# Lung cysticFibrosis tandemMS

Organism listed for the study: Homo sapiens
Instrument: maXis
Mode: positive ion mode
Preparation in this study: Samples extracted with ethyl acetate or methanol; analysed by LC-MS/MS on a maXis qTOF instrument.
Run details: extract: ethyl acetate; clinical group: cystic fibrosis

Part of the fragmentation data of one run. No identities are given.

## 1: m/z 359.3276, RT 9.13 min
strong (>30%): 341.3043 267.2682
medium (5-30%): 357.1912 356.1242 343.3126 342.3104 341.1769 339.7086 321.2938 286.2779 285.2866 282.3313 268.2738 233.0709 226.9551 206.2086 189.9416 182.0627 165.1665 165.0067 153.1625 145.0637 143.0650 140.0448 138.1396 137.1360 123.1199 109.0993 95.0003
weak (<5%): 357.2589 357.2185 357.1498 267.0824 224.7456 216.2059

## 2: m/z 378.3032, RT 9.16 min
strong (>30%): 376.4583 375.3448 375.2318 375.1585 365.3663 360.3205 359.3230 359.2507 342.2948 341.3099 334.2960 321.1974 306.3237 267.2677 267.1246 249.8956 249.1508 245.1600 239.2525 228.0533 195.1228 193.0718 121.0343

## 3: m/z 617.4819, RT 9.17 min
strong (>30%): 615.4601 615.3505 614.4023 614.3582 614.3205 613.3396 609.8563 573.3699 564.8130 511.2625 478.3380 468.3569 456.5534 451.2088 441.3032 437.8163 421.3032 347.0851 334.2339 300.2570 288.9210 242.9190 219.1262 149.1000 125.1328 119.0746

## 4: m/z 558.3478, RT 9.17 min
strong (>30%): 284.2929 275.0370 158.9752
medium (5-30%): 556.2688 378.2821 339.2464 322.2106 285.2975 284.3393 277.0355 276.0434 238.9232 223.0426 219.0761 206.9032 160.9724 129.0682 127.0563 95.0875
weak (<5%): 556.8273 540.4250 529.3732 380.2891 345.1087 341.2537 314.2010 311.1615 286.2961 282.7858 279.0338 278.0386 240.0716 172.9689 166.8414 160.9960 115.0496

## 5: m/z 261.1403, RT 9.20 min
strong (>30%): 259.1117 247.0948 226.8798 226.1403 210.1379 208.1396 200.0218 177.1964 172.1691 133.9649

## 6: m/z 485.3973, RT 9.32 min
strong (>30%): 483.4600 483.3419 483.1101 482.2666 480.0148 476.7166 455.0076 388.3076 375.0120 360.1750 351.0811 344.2335 342.2395 327.2045 308.9477 271.2896 259.0895 240.1519 206.0971 162.0327 145.0181 139.0647

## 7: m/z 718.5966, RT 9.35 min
strong (>30%): 184.0725
medium (5-30%): 715.5276 715.4812 715.4386 705.4854 651.2852 649.4485 581.8854 580.8876 578.5261 577.5093 557.3013 513.1489 510.0350 505.4044 504.3449 488.3406 442.2899 437.0505 385.2374 359.3069 358.3083 343.2152 336.1643 335.2566 313.2671 291.1434 273.2229 265.2417 247.1980 230.1096 226.9518 185.0786 165.0900 125.0015

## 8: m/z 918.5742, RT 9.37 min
strong (>30%): 916.5971 915.5933 850.5676 844.5202 819.8940 809.5930 791.0038 789.9838 783.5757 782.5650 759.4869 756.6166 724.4708 677.9838 603.5544 599.5111 577.5385 534.2776 363.6796 354.9271 275.0412 146.9816
medium (5-30%): 910.8683 898.8158 851.5471 808.9592 804.5629 784.5883 776.3566 769.9728 756.5666 714.4441 667.0939 553.2230 536.5978 284.2899

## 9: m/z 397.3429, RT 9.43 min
strong (>30%): 395.3687 395.2224 395.1432 394.2105 388.2803 387.7787 387.1169 378.2785 357.2254 339.2158 339.0048 338.3494 331.2004 322.2108 321.2097 314.2118 313.2020 295.1905 294.2820 276.9749 261.9056 251.0165 250.1504 215.0508 211.1718 181.0306 180.9557 178.9993 175.0132 173.0187 170.9940 162.9406 121.0212

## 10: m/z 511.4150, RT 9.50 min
strong (>30%): 509.8560 509.8201 509.4518 509.3799 509.2812 508.3163 507.7827 504.3277 493.7195 492.2310 490.7270 485.3913 478.3246 463.8004 451.2641 425.1918 420.8872 396.3267 396.2752 386.7648 384.1751 371.6948 340.2148 335.2170 322.2144 320.2818 306.2333 295.2008 284.1494 185.1060 184.0742

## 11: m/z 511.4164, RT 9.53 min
strong (>30%): 509.2815 508.5948 469.3140 440.2681 437.2427 435.9333 434.2899 425.6845 413.3503 410.4836 409.7100 396.2398 387.0742 381.3185 321.2084 295.1942 283.1845 254.2833 247.9059 231.0798 221.1396 191.0895 184.0720 173.1576 171.0071 128.9178

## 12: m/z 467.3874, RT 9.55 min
strong (>30%): 465.4985 465.3183 465.2796 464.9064 464.7883 464.2760 463.7832 431.7725 416.9496 383.1970 364.2113 359.2018 332.8898 316.7171 284.1694 282.7058 275.0348 262.8756 240.9913 222.0901 213.0843 155.1409 122.0960

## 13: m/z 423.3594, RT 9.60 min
strong (>30%): 421.3521 420.2910 409.2704 400.2728 395.2220 392.7381 381.2673 361.3197 361.2063 358.2330 357.2283 343.1913 339.1400 332.1784 331.3812 321.2100 316.1576 313.1650 295.1902 266.2082 262.2209 250.1911 247.9556 244.0179 240.0038 199.8333 181.0813 173.0473 166.0636 163.0191 153.0909 152.0980 145.0180 139.0763 137.0007

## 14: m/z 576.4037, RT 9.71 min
strong (>30%): 574.4161 566.4032 565.8967 565.3878 562.6217 561.2965 551.0123 512.8566 456.3625 447.1812 439.2539 438.7245 408.7881 401.7592 400.2653 337.2050 336.3325 321.2117 304.2902 299.9195 298.2783 291.2219 220.9294 172.0231 166.0885 165.0859 144.0757 143.1483 133.0869 133.0433

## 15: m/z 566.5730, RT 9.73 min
strong (>30%): 549.5398 548.5416 264.2688 252.2685
medium (5-30%): 563.8162 554.2722 550.5502 548.3956 530.5284 529.3644 479.3309 478.3347 438.2205 333.1149 331.2548 331.2149 296.2819 294.9390 283.2867 282.2799 281.1091 266.2896 265.2682 254.2525 254.0484 237.2412 236.2405 232.1212 224.1882 217.0404 206.0486 202.9986 184.0707 158.9754 145.9035 124.9972

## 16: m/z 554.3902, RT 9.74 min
strong (>30%): 552.3646 551.3487 544.8740 544.3783 254.1382
medium (5-30%): 552.8440 551.9047 551.7360 551.6846 551.5817 550.3303 549.0289 547.6965 543.8807 539.5281 526.2971 493.1887 492.4467 485.3645 466.2710 461.2840 428.2942 404.9753 388.3584 380.2503 333.6740 326.2118 320.1853 285.0552 281.1856 231.0704 229.1811 228.2063 199.1197

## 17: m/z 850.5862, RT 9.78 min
strong (>30%): 783.5705 782.5682 599.5045 184.0726 146.9789
medium (5-30%): 847.5320 846.5401 784.5688 783.6528 756.5504 724.4868 723.4982 697.4719 645.6374 601.1138 600.5077 599.6319 578.5209 577.5180 574.4858 551.5029 480.3334 478.3254 467.2489 457.2428 445.2661 423.4052 411.1971 387.3206 364.2873 363.2858 329.9707 279.7665 239.2358 197.0200 194.9507

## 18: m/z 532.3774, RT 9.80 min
strong (>30%): 530.3840 530.3071 529.8266 529.4119 529.3188 525.3077 522.3708 521.3725 497.4176 470.2710 464.4005 463.4020 460.2084 426.7974 421.2505 399.2471 395.2198 373.7151 363.1566 341.3459 300.0574 295.2077 276.1512 254.1404 232.1243 221.1395 165.0987 155.0666 147.0448 133.0858 131.0772

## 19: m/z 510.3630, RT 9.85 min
strong (>30%): 508.3348 507.8651 507.3184 499.3560
medium (5-30%): 508.8531 507.7916 507.4420 506.2148 499.8596 481.2624 440.3428 421.2341 420.2628 382.3173 378.7817 365.2409 335.2679 315.1631 298.1580 297.3135 287.1216 261.8283 254.2926 247.2108 245.8458 235.1102 216.1796 201.0701 193.0442 188.1008 184.0680 173.1182

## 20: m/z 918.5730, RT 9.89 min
strong (>30%): 915.5724 880.5512 791.0342 790.0038 783.5706 782.5726 781.5706 779.0920 756.5703 725.5049 724.4877 723.4870 697.4924 677.9719 600.5049 599.4966 293.7019 247.2107 184.0715 146.9834
medium (5-30%): 850.5592 808.5810 808.0882 782.6277 767.5901 552.5027 469.9212 457.8041 445.2742 441.2490 434.2561 393.3300 356.9315 356.3341 297.0116 210.1005

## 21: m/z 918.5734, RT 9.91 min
strong (>30%): 783.5737 782.5705 723.4858 146.9815
medium (5-30%): 916.5705 900.5813 890.6207 889.5939 850.6009 850.5503 809.5722 808.5659 789.9937 785.5236 784.6317 782.0759 779.5576 777.5506 773.4982 770.5574 756.5450 742.5687 666.4871 665.4552 625.5029 600.5101 599.9182 599.4963 578.5152 577.5099 443.2357 339.1141 235.0061 184.0731 166.0250 149.0537

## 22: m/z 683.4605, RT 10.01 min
strong (>30%): 681.4686 681.3966 680.5579 679.4606 663.4516 626.5114 625.3715 613.3285 606.2807 598.3272 562.3012 544.9305 515.3559 512.2308 487.9941 371.1965 364.2495 305.1551 289.0871 247.2078 141.0614 129.9907

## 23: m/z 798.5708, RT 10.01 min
strong (>30%): 783.5671 782.5645 625.5273 184.0733 146.9825
medium (5-30%): 796.6171 795.6062 794.5897 786.5930 784.5676 749.5101 727.6561 723.4959 629.5276 627.5220 626.5087 604.5304 603.5405 600.5057 577.5245 573.4850 467.2517 441.2244 401.9349 363.2873 361.2741 339.2908 313.2770 247.2460 239.2419 185.0775 183.0143 164.9582 163.0143 162.9534 136.8938

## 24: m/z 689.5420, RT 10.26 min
strong (>30%): 687.5356 687.4094 686.6751 686.5709 686.4562 686.3754 685.5715 685.4349 680.6307 675.7296 636.9019 625.3815 619.3810 613.3947 590.5132 574.3287 492.7963 350.2730 279.1879 262.7500 252.1558 219.1206 191.1748 146.9774 133.0870 129.0714

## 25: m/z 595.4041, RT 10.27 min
strong (>30%): 593.3562 592.4473 576.5765 575.8983 575.5690 556.9408 527.3032 526.2750 525.2848 515.4824 513.1408 509.2904 505.3248 414.7104 409.8549 399.2671 370.0169 352.0289 314.2755 296.2547 280.2560 264.9572 264.2679 262.2504 184.8977

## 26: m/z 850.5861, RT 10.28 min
strong (>30%): 783.5695 782.5628 600.5013 599.5022 577.5170 146.9821
medium (5-30%): 848.6492 848.5578 811.1972 810.5911 808.0023 793.4858 784.5897 783.4194 782.8683 782.6711 723.4999 709.7682 697.4567 626.5110 601.5159 597.4907 576.5002 573.4948 563.3917 537.9268 478.3257 467.7896 467.2524 439.2293 364.2914 363.2866 261.1466 184.0737 165.1244 164.9961

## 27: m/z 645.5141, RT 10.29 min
strong (>30%): 643.4962 643.4268 643.3638 643.3160 641.5344 633.1570 631.6121 627.4681 627.1840 625.5310 619.5198 614.1391 611.3715 597.4129 597.0726 591.3742 577.3460 559.1263 516.2869 509.2322 473.1750 443.9241 442.8642 370.3002 365.1196 349.1681 341.3351 313.3029 313.2689 292.3640 267.2517 264.2647 252.2728 248.0939 225.1158 196.0858

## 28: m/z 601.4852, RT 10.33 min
strong (>30%): 599.5364 599.4125 599.3080 598.5190 598.3755 597.5144 594.3624 583.4803 582.4956 563.3062 516.2366 470.3698 456.2350 444.2590 415.2491 398.4086 343.2451 324.3248 290.1602 258.1074 244.8423 202.8541 189.1691 129.9838

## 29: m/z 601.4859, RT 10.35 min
strong (>30%): 599.5251 599.4564 599.4086 599.3516 597.3983 581.6322 581.4403 519.2203 478.3257 472.0850 447.0608 440.4476 431.9217 407.2051 404.2397 401.9351 388.1670 349.1792 277.0348 174.1302 158.9630

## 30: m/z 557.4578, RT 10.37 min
strong (>30%): 555.4383 555.3841 555.3257 554.9707 554.3382 554.2351 516.9244 515.3290 503.3680 486.2774 457.2941 451.0447 430.1002 417.1449 375.9261 364.1584 353.2693 288.1408 284.2904 282.2713 268.2576 247.1453 226.9497 210.1124 177.1147 154.0625 108.0763
